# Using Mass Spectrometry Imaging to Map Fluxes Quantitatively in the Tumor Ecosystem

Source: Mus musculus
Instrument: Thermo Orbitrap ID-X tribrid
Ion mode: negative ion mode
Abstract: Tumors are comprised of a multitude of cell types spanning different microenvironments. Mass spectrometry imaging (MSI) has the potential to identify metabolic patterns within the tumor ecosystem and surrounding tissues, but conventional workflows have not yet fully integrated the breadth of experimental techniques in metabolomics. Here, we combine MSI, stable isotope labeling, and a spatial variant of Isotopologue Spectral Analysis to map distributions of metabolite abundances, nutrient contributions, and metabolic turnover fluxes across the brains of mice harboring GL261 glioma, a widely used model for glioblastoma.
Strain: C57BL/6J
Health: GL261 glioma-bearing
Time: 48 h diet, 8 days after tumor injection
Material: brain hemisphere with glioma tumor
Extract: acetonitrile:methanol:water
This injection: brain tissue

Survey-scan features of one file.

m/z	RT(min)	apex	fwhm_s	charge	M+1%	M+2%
91.031	8.90	6.9e3	12	-	-	-
105.936	8.90	5.9e3	27	-	-	-
351.925	8.90	4.0e3	25	-	-	-
160.893	8.90	2.9e3	17	-	-	-
161.894	8.90	2.1e3	15	-	-	-
77.970	8.90	1.9e3	25	-	-	-
93.001	8.93	2.8e4	21	-	-	-
92.022	8.93	5.8e3	8	-	-	-
162.982	8.93	2.4e3	21	-	-	-
638.034	8.93	2.1e3	11	-	-	-
207.051	8.93	2.0e3	12	-	-	-
462.067	8.96	4.1e3	13	-	-	-
371.005	8.96	2.9e3	13	-	-	-
87.004	8.96	2.7e3	21	-	-	-
372.010	8.96	2.5e3	11	-	-	-
374.017	8.96	1.9e3	8	-	-	-
184.985	8.96	1.8e3	8	-	-	-
166.975	9.00	1.7e4	10	-	-	-
440.917	9.00	1.7e4	13	1	34	27
443.927	9.00	1.1e4	13	-	-	-
230.530	9.00	7.4e3	11	-	-	-
233.038	9.00	7.0e3	8	-	-	-
462.069	9.00	6.5e3	8	-	-	-
231.032	9.00	6.1e3	11	-	-	-
134.047	9.00	5.1e3	95	-	-	-
233.540	9.00	4.8e3	11	-	-	-
167.979	9.00	4.7e3	10	-	-	-
467.085	9.00	4.6e3	11	-	-	-
231.533	9.00	4.5e3	11	-	-	-
465.078	9.00	4.2e3	13	-	-	-
234.042	9.00	3.8e3	11	-	-	-
232.537	9.00	3.5e3	10	-	-	-
99.020	9.00	3.5e3	15	-	-	-
140.983	9.00	3.4e3	11	-	-	-
234.543	9.00	2.8e3	10	-	-	-
370.003	9.00	2.8e3	13	-	-	-
373.013	9.00	2.4e3	10	-	-	-
369.000	9.00	2.4e3	11	-	-	-
237.025	9.03	7.7e3	13	-	-	-
87.009	9.03	5.5e3	15	-	-	-
463.071	9.03	5.2e3	11	-	-	-
173.009	9.03	4.6e3	19	-	-	-
468.086	9.03	3.8e3	13	-	-	-
168.982	9.03	3.6e3	8	-	-	-
464.074	9.03	3.2e3	11	-	-	-
232.035	9.03	3.2e3	11	-	-	-
469.089	9.03	3.2e3	11	-	-	-
324.919	9.03	2.8e3	11	-	-	-
136.965	9.03	2.8e3	10	-	-	-
466.081	9.03	2.7e3	11	-	-	-
470.094	9.03	2.4e3	11	-	-	-
327.929	9.03	2.1e3	13	-	-	-
179.056	9.03	2.0e3	13	-	-	-
93.001	9.06	2.7e4	8	-	-	-
94.990	9.06	1.6e4	58	-	-	-
92.022	9.06	6.3e3	21	-	-	-
105.936	9.06	6.1e3	8	-	-	-
96.978	9.06	5.1e3	40	-	-	-
100.986	9.06	4.8e3	15	-	-	-
75.962	9.06	4.6e3	31	-	-	-
320.978	9.06	3.3e3	11	-	-	-
158.925	9.06	2.9e3	15	-	-	-
74.025	9.06	2.8e3	32	-	-	-
572.808	9.06	2.0e3	36	-	-	-
159.985	9.06	1.9e3	9	-	-	-
86.975	9.09	3.5e4	13	-	-	-
83.025	9.09	5.9e3	23	-	-	-
129.019	9.09	4.0e3	17	1	16	-
195.033	9.09	2.6e3	15	-	-	-
107.934	9.09	2.5e3	25	-	-	-
163.025	9.09	1.8e3	11	-	-	-
612.761	9.09	1.8e3	13	-	-	-
88.040	9.12	7.3e3	34	-	-	-
173.009	9.12	4.5e3	8	-	-	-
98.025	9.12	4.3e3	25	-	-	-
75.009	9.12	4.2e3	46	-	-	-
585.049	9.12	3.9e3	13	-	-	-
117.929	9.12	2.9e3	19	-	-	-
586.049	9.12	2.6e3	9	-	-	-
586.052	9.12	2.6e3	8	-	-	-
87.003	9.12	2.4e3	9	-	-	-
583.040	9.12	2.3e3	11	-	-	-
582.039	9.12	2.1e3	9	-	-	-
278.057	9.12	1.8e3	11	-	-	-
548.864	9.15	8.8e3	51	1	10	-
96.977	9.15	5.2e3	13	-	-	-
587.056	9.15	3.3e3	9	-	-	-
80.965	9.15	2.9e3	23	-	-	-
629.987	9.15	2.8e3	15	-	-	-
326.846	9.15	2.6e3	33	-	-	-
294.890	9.15	2.6e3	31	-	-	-
454.021	9.15	2.4e3	17	-	-	-
579.025	9.15	2.3e3	13	-	-	-
588.059	9.15	2.2e3	8	-	-	-
580.030	9.15	1.9e3	11	-	-	-
100.986	9.19	5.3e3	8	-	-	-
148.040	9.19	3.2e3	38	-	-	-
111.020	9.19	1.8e3	44	-	-	-
93.001	9.22	2.8e4	9	-	-	-
175.960	9.22	9.5e3	9	-	-	-
